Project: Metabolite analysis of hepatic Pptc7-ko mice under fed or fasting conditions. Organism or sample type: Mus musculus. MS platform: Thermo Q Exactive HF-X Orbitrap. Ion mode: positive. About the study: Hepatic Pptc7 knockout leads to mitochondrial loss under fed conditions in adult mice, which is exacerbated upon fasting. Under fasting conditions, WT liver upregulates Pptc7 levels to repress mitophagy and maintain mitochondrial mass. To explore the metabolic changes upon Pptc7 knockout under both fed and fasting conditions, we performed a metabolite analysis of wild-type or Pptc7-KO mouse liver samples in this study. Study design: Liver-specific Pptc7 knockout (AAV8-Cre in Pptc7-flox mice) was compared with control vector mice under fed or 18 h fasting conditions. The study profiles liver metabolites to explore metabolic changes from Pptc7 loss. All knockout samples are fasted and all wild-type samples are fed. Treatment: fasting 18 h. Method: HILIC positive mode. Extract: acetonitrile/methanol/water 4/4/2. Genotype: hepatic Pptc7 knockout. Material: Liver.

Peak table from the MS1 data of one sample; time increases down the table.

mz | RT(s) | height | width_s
258.279 | 225 | 2.1e6 | 23
152.070 | 227 | 3.8e5 | 23
114.091 | 227 | 1.2e6 | 55
259.282 | 227 | 3.8e5 | 16
95.061 | 227 | 3.1e5 | 204
480.277 | 229 | 2.8e6 | 78
123.055 | 229 | 2.1e6 | 36
282.278 | 229 | 3.7e5 | 23
275.075 | 229 | 3.2e5 | 13
98.072 | 229 | 1.0e6 | 7
300.289 | 229 | 4.2e5 | 20
194.067 | 230 | 3.2e5 | 23
107.967 | 231 | 2.0e6 | 79
119.060 | 231 | 7.5e5 | 6
242.284 | 231 | 5.6e5 | 16
462.357 | 231 | 2.9e5 | 8
123.941 | 231 | 1.5e6 | 53
104.107 | 231 | 1.2e6 | 46
211.917 | 231 | 4.9e5 | 5
440.373 | 232 | 5.9e5 | 9
509.311 | 232 | 4.6e5 | 36
166.097 | 233 | 3.7e5 | 5
81.045 | 234 | 1.3e6 | 3
119.060 | 234 | 9.0e5 | 4
271.092 | 234 | 8.7e5 | 20
195.091 | 234 | 5.8e5 | 14
913.527 | 234 | 3.7e5 | 65
439.360 | 234 | 3.7e5 | 8
212.318 | 235 | 9.3e5 | 3
192.944 | 235 | 4.6e5 | 95
213.115 | 236 | 2.6e6 | 14
262.237 | 236 | 1.4e6 | 14
438.357 | 236 | 1.2e6 | 10
119.060 | 236 | 1.0e6 | 7
650.394 | 236 | 4.0e5 | 22
414.357 | 236 | 3.2e5 | 7
148.993 | 237 | 1.6e6 | 244
587.369 | 237 | 8.7e5 | 13
446.398 | 237 | 8.6e5 | 16
481.280 | 237 | 8.5e5 | 71
74.097 | 237 | 7.3e5 | 5
626.321 | 237 | 7.1e5 | 11
412.341 | 237 | 6.7e5 | 8
118.065 | 237 | 6.2e5 | 14
539.283 | 237 | 5.9e5 | 80
94.065 | 237 | 5.7e5 | 16
211.363 | 237 | 3.7e5 | 3
212.876 | 237 | 3.6e5 | 3
147.076 | 237 | 3.2e5 | 16
183.185 | 237 | 2.8e5 | 9
645.240 | 237 | 2.8e5 | 61
226.097 | 238 | 3.4e5 | 13
402.357 | 238 | 5.2e5 | 9
293.895 | 239 | 3.4e5 | 97
277.921 | 239 | 2.9e5 | 83
208.918 | 240 | 4.7e5 | 233
309.869 | 240 | 2.8e5 | 195
232.118 | 241 | 1.1e6 | 11
410.326 | 241 | 7.8e5 | 9
408.310 | 241 | 5.8e5 | 9
385.313 | 241 | 4.5e5 | 9
386.326 | 241 | 4.5e5 | 9
384.310 | 243 | 1.5e6 | 10
158.117 | 243 | 2.9e5 | 33
214.252 | 243 | 2.8e6 | 13
153.040 | 243 | 9.4e5 | 25
382.294 | 246 | 1.0e6 | 9
672.408 | 246 | 3.0e5 | 38
126.066 | 249 | 9.6e5 | 18
123.055 | 250 | 2.2e6 | 152
142.122 | 250 | 4.5e5 | 279
358.295 | 250 | 5.4e5 | 9
356.279 | 251 | 9.5e5 | 10
98.072 | 251 | 7.5e5 | 14
432.383 | 251 | 6.6e5 | 18
272.185 | 251 | 6.2e5 | 14
234.188 | 251 | 4.7e5 | 8
175.188 | 252 | 3.1e5 | 15
368.352 | 255 | 5.8e5 | 8
329.279 | 255 | 4.1e5 | 15
892.692 | 255 | 2.9e5 | 13
174.185 | 255 | 3.1e6 | 14
186.185 | 255 | 3.9e5 | 11
186.221 | 257 | 4.9e5 | 16
200.201 | 257 | 3.1e5 | 12
81.045 | 258 | 9.6e5 | 7
330.263 | 259 | 3.9e5 | 12
226.082 | 260 | 4.1e5 | 26
328.247 | 261 | 1.6e6 | 9
342.336 | 261 | 3.9e5 | 11
129.077 | 262 | 4.5e5 | 43
517.302 | 262 | 3.1e5 | 52
331.204 | 265 | 1.6e6 | 57
774.532 | 265 | 1.1e6 | 48
560.262 | 265 | 9.2e5 | 80
353.186 | 265 | 4.0e5 | 52
799.510 | 265 | 3.9e5 | 124
326.232 | 265 | 3.1e5 | 9
300.289 | 266 | 1.8e6 | 11
112.087 | 267 | 2.3e6 | 69
